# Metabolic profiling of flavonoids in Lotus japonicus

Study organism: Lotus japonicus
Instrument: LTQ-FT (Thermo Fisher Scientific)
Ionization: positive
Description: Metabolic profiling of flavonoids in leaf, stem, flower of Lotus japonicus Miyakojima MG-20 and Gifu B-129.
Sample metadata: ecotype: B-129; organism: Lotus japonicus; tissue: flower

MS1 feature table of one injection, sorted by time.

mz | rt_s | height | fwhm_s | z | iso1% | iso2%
271.1880 | 2465 | 9.0e4 | 28 | 1 | 17 | -
817.4245 | 2469 | 6.0e4 | 14 | 1 | 42 | -
249.2061 | 2476 | 6.5e4 | 96 | - | - | -
1389.5230 | 2484 | 4.4e4 | 15 | 1 | 64 | 27
667.2982 | 2491 | 4.6e4 | 19 | 1 | 36 | -
266.2326 | 2501 | 5.5e4 | 68 | - | - | -
700.2820 | 2505 | 4.8e4 | 15 | 1 | 37 | -
380.0324 | 2509 | 5.9e4 | 56 | - | - | -
1101.6557 | 2509 | 4.2e4 | 323 | - | - | -
271.1879 | 2517 | 7.0e4 | 15 | - | - | -
266.2326 | 2535 | 4.8e4 | 56 | - | - | -
570.2396 | 2539 | 7.2e4 | 16 | 1 | 20 | -
419.0975 | 2542 | 4.0e5 | 17 | 1 | 22 | -
859.1697 | 2542 | 1.2e5 | 17 | 1 | 40 | -
1121.5749 | 2545 | 6.7e4 | 41 | 1 | 62 | -
441.0794 | 2545 | 6.5e4 | 17 | 1 | 24 | -
271.1880 | 2547 | 8.1e4 | 54 | 1 | 17 | -
667.2980 | 2555 | 6.7e4 | 19 | 1 | 35 | -
459.2228 | 2558 | 6.0e4 | 24 | 1 | 22 | -
235.1804 | 2558 | 4.2e4 | 14 | - | - | -
1253.6175 | 2561 | 2.8e5 | 16 | 1 | 63 | 23
1275.6001 | 2561 | 5.4e4 | 19 | 1 | 68 | -
959.5219 | 2561 | 4.0e4 | 19 | 1 | 49 | -
441.2462 | 2566 | 2.0e5 | 20 | 1 | 20 | -
419.2642 | 2566 | 8.5e4 | 20 | 1 | 26 | -
401.2537 | 2569 | 4.4e4 | 16 | - | - | -
249.2060 | 2574 | 6.2e4 | 80 | - | - | -
376.0383 | 2589 | 1.6e5 | 94 | - | - | -
266.2326 | 2589 | 5.7e4 | 72 | 1 | 21 | -
271.1880 | 2607 | 7.7e4 | 37 | 1 | 18 | -
331.0804 | 2607 | 7.2e4 | 15 | 1 | 30 | -
235.1805 | 2607 | 3.9e4 | 74 | - | - | -
515.1165 | 2611 | 6.8e4 | 19 | 1 | 25 | -
380.0325 | 2611 | 4.7e4 | 139 | - | - | -
441.2463 | 2615 | 5.2e4 | 23 | - | - | -
459.2229 | 2615 | 4.9e4 | 15 | - | - | -
436.2908 | 2615 | 4.4e4 | 19 | - | - | -
1121.5756 | 2622 | 8.8e4 | 19 | 1 | 69 | 27
249.2061 | 2622 | 5.8e4 | 49 | 1 | 18 | -
485.1059 | 2622 | 5.4e4 | 19 | - | - | -
480.1505 | 2622 | 5.0e4 | 19 | - | - | -
271.1880 | 2641 | 7.8e4 | 41 | - | - | -
449.1082 | 2641 | 5.6e4 | 26 | 1 | 26 | -
266.2326 | 2641 | 4.5e4 | 19 | - | - | -
1227.4709 | 2648 | 9.9e4 | 19 | 1 | 71 | 21
1213.4540 | 2652 | 6.4e4 | 19 | 1 | 69 | 30
1207.5759 | 2656 | 3.9e4 | 21 | 1 | 63 | -
433.1066 | 2663 | 6.3e4 | 23 | - | - | -
433.1132 | 2666 | 4.6e5 | 20 | 1 | 22 | -
1261.5857 | 2676 | 1.2e6 | 19 | 1 | 70 | 27
631.2961 | 2676 | 5.0e5 | 19 | 2 | 66 | -
1283.5683 | 2676 | 1.6e5 | 19 | 1 | 74 | 32
630.7943 | 2676 | 1.2e5 | 19 | - | - | -
1115.5281 | 2676 | 7.8e4 | 19 | 1 | 69 | 20
631.2833 | 2676 | 7.4e4 | 19 | - | - | -
1099.5330 | 2676 | 5.9e4 | 22 | 1 | 54 | 23
630.7836 | 2676 | 5.5e4 | 19 | 1 | 46 | -
642.2868 | 2676 | 4.2e4 | 22 | 2 | 76 | -
650.2702 | 2676 | 4.0e4 | 26 | 2 | 75 | -
315.6487 | 2676 | 3.8e4 | 19 | - | - | -
953.4747 | 2679 | 2.4e5 | 17 | 1 | 52 | 17
777.4428 | 2679 | 6.9e4 | 20 | 1 | 41 | -
791.4218 | 2679 | 4.1e4 | 17 | 1 | 48 | -
271.1881 | 2682 | 8.8e4 | 82 | - | - | -
376.0382 | 2687 | 1.5e5 | 19 | - | - | -
249.2061 | 2687 | 5.8e4 | 82 | 1 | 18 | -
266.2326 | 2687 | 5.5e4 | 78 | - | - | -
235.1805 | 2687 | 4.1e4 | 27 | 1 | 20 | -
1251.6393 | 2701 | 6.7e4 | 14 | 1 | 60 | -
376.0383 | 2730 | 1.5e5 | 62 | - | - | -
1251.6030 | 2741 | 1.2e5 | 22 | 1 | 68 | 29
271.1880 | 2753 | 8.1e4 | 45 | - | - | -
249.2060 | 2753 | 5.6e4 | 15 | 1 | 21 | -
249.2060 | 2768 | 6.1e4 | 66 | 1 | 12 | -
547.3094 | 2772 | 5.9e4 | 22 | 1 | 35 | -
507.3169 | 2772 | 4.1e4 | 22 | - | - | -
525.3275 | 2775 | 7.9e4 | 22 | 1 | 24 | -
266.2326 | 2779 | 5.6e4 | 63 | - | - | -
380.0324 | 2786 | 5.0e4 | 109 | - | - | -
271.1879 | 2794 | 8.6e4 | 19 | - | - | -
651.3032 | 2798 | 2.3e5 | 18 | 1 | 38 | -
673.2849 | 2798 | 4.1e4 | 18 | - | - | -
235.1805 | 2798 | 4.1e4 | 85 | 1 | 19 | -
376.0383 | 2801 | 1.5e5 | 62 | - | - | -
680.3134 | 2801 | 4.7e4 | 33 | - | - | -
380.0324 | 2804 | 5.4e4 | 55 | - | - | -
471.2204 | 2804 | 5.0e4 | 21 | - | - | -
266.2325 | 2804 | 5.0e4 | 18 | 1 | 19 | -
1249.6234 | 2808 | 5.2e4 | 21 | 1 | 62 | 26
266.2326 | 2823 | 4.9e4 | 37 | 1 | 17 | -
271.1880 | 2826 | 7.8e4 | 32 | - | - | -
525.3276 | 2826 | 6.8e4 | 26 | 1 | 21 | -
547.3094 | 2830 | 4.0e4 | 19 | - | - | -
376.0383 | 2841 | 1.6e5 | 89 | - | - | -
235.1805 | 2845 | 4.3e4 | 33 | - | - | -
249.2060 | 2856 | 5.8e4 | 48 | - | - | -
680.3135 | 2856 | 3.9e4 | 22 | - | - | -
266.2326 | 2871 | 5.8e4 | 71 | - | - | -
271.1879 | 2875 | 7.3e4 | 15 | 1 | 21 | -
235.1804 | 2878 | 4.1e4 | 22 | - | - | -
1123.6369 | 2882 | 2.1e5 | 725 | 1 | 69 | -
1123.6787 | 2886 | 1.4e6 | 1122 | 1 | 71 | 26
561.8401 | 2886 | 1.4e5 | 732 | 1 | 26 | -
562.3339 | 2886 | 4.3e4 | 1120 | - | - | -
235.1805 | 2901 | 4.4e4 | 48 | - | - | -
608.2556 | 2904 | 4.4e4 | 15 | 1 | 24 | -
810.9172 | 2923 | 1.9e5 | 725 | 1 | 17 | -
811.4189 | 2923 | 9.2e4 | 725 | - | - | -
609.2685 | 2923 | 4.7e4 | 568 | - | - | -
551.3521 | 2927 | 5.4e4 | 544 | - | - | -
378.0354 | 2930 | 1.7e5 | 120 | - | - | -
1125.6439 | 2934 | 5.4e4 | 669 | - | - | -
249.2059 | 2942 | 6.8e4 | 15 | 1 | 18 | -
266.2326 | 2942 | 5.2e4 | 30 | - | - | -
380.0325 | 2945 | 5.7e4 | 161 | - | - | -
235.1805 | 2945 | 4.8e4 | 75 | 1 | 12 | -
633.2926 | 2964 | 8.1e4 | 32 | 1 | 42 | -
973.5019 | 2964 | 6.2e4 | 15 | 1 | 64 | -
1045.5223 | 2972 | 6.2e5 | 21 | 1 | 56 | 21
1067.5043 | 2972 | 1.2e5 | 24 | 1 | 52 | 19
271.1881 | 2972 | 8.9e4 | 101 | - | - | -
899.4642 | 2972 | 6.2e4 | 17 | 1 | 44 | -
522.7619 | 2972 | 5.9e4 | 21 | 2 | 55 | -
561.8319 | 2975 | 6.3e4 | 732 | - | - | -
249.2061 | 2977 | 5.9e4 | 53 | - | - | -
266.2326 | 2977 | 5.2e4 | 53 | - | - | -
562.3419 | 2981 | 9.8e4 | 730 | - | - | -
810.4155 | 2985 | 2.3e5 | 725 | - | - | -
376.0383 | 2985 | 1.7e5 | 98 | - | - | -
1101.6560 | 2995 | 4.7e4 | 336 | - | - | -
607.2657 | 3006 | 1.4e5 | 12 | 1 | 34 | -
607.2650 | 3026 | 1.1e5 | 30 | 1 | 30 | -
811.9190 | 3071 | 4.2e4 | 89 | - | - | -
609.2804 | 3078 | 4.2e5 | 107 | 1 | 34 | 5
551.3507 | 3101 | 3.9e4 | 108 | - | - | -
